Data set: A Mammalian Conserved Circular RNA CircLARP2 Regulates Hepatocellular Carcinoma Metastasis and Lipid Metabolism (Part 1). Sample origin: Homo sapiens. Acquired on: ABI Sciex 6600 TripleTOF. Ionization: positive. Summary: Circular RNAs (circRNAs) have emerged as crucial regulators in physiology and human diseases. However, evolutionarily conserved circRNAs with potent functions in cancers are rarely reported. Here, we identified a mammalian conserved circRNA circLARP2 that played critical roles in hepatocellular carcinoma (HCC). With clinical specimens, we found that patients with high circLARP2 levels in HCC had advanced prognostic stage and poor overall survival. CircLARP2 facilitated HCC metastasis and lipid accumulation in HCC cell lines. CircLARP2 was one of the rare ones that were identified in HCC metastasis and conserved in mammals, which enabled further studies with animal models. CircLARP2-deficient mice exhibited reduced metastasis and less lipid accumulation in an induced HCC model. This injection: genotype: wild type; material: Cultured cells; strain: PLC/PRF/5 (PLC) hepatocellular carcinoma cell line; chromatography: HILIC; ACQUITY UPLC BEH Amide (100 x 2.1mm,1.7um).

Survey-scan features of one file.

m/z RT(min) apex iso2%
644.4926 1.75 3.2e6 -
427.2444 1.78 1.7e7 -
396.3439 1.78 8.2e6 -
312.3252 1.78 6.8e6 -
422.2890 1.78 5.8e6 -
209.0803 1.78 5.2e6 -
443.2183 1.78 3.5e6 -
405.2624 1.78 3.5e6 -
600.4667 1.78 3.2e6 -
495.2564 1.78 3.0e6 -
810.4682 1.78 2.0e6 -
559.2179 1.78 1.6e6 -
580.3595 1.78 1.6e6 -
706.5594 1.78 1.4e6 -
422.1677 1.78 1.3e6 -
835.5308 1.80 1.1e7 -
425.3075 1.80 3.2e6 -
491.2304 1.80 1.7e6 -
285.3338 1.80 1.7e6 -
492.3071 1.80 1.3e6 -
494.3828 1.83 3.5e6 -
444.4037 1.84 1.4e7 -
424.3045 1.84 1.2e7 -
454.3423 1.84 1.1e7 -
480.3674 1.84 1.0e7 -
284.3304 1.84 8.2e6 -
398.2614 1.84 6.6e6 -
558.3777 1.84 6.5e6 -
529.3262 1.84 6.4e6 -
342.3722 1.84 6.3e6 -
422.3593 1.84 6.2e6 -
524.3339 1.84 6.1e6 -
389.2674 1.84 6.0e6 -
337.2001 1.84 5.3e6 -
508.3986 1.84 4.8e6 -
913.5414 1.84 4.6e6 -
512.4147 1.84 4.5e6 -
556.4409 1.84 4.3e6 -
466.3859 1.84 4.1e6 -
478.3513 1.84 3.5e6 -
468.3887 1.84 3.1e6 -
837.5378 1.84 2.2e6 -
511.2515 1.84 2.1e6 -
790.5866 1.84 2.0e6 -
572.3931 1.84 1.9e6 -
414.2558 1.84 1.8e6 -
341.2678 1.84 1.7e6 -
586.4089 1.84 1.5e6 -
466.3518 1.84 1.4e6 -
580.2907 1.85 1.8e6 -
284.2940 1.87 2.4e6 -
572.3696 1.87 1.5e6 -
478.3290 1.87 1.4e6 -
586.3076 1.87 1.3e6 -
525.2457 1.89 2.3e6 -
746.5604 1.90 2.5e6 -
534.2945 1.90 1.6e6 -
424.3623 1.90 1.6e6 -
602.2724 1.90 1.3e6 -
518.3207 1.91 1.7e7 -
286.3097 1.91 1.2e7 -
372.2887 1.91 3.8e6 -
338.3411 1.91 3.1e6 -
459.2474 1.93 2.1e6 -
550.3490 1.94 1.2e7 -
279.1584 1.94 7.0e6 -
606.3066 1.94 2.5e6 -
270.3149 1.94 2.3e6 -
485.2639 1.96 2.3e6 -
560.3103 1.96 2.2e6 -
550.4457 1.96 1.5e6 -
572.3310 1.96 1.2e6 -
454.2920 1.97 5.4e6 -
836.5340 1.97 4.8e6 -
702.5346 1.97 3.1e6 -
346.3308 1.97 2.6e6 -
628.2884 1.97 1.8e6 -
313.2729 1.97 1.6e6 -
612.3237 1.97 1.5e6 -
422.2890 1.99 9.7e6 -
658.5085 1.99 4.4e6 -
492.3674 1.99 2.6e6 -
504.3438 1.99 1.7e6 -
476.2741 1.99 1.4e6 -
256.2992 1.99 1.3e6 -
1043.7011 1.99 1.3e6 -
449.3003 1.99 1.2e6 -
478.3518 2.01 7.3e6 -
443.2186 2.01 5.5e6 -
506.3831 2.01 4.5e6 -
354.1991 2.03 1.8e6 -
480.3079 2.05 1.6e7 5
614.4825 2.05 6.5e6 9
434.3385 2.05 3.0e6 -
336.3253 2.05 2.9e6 -
339.2887 2.05 2.9e6 -
508.3022 2.05 2.6e6 -
414.3568 2.05 2.4e6 -
479.3551 2.05 2.3e6 -
411.3575 2.05 1.8e6 -
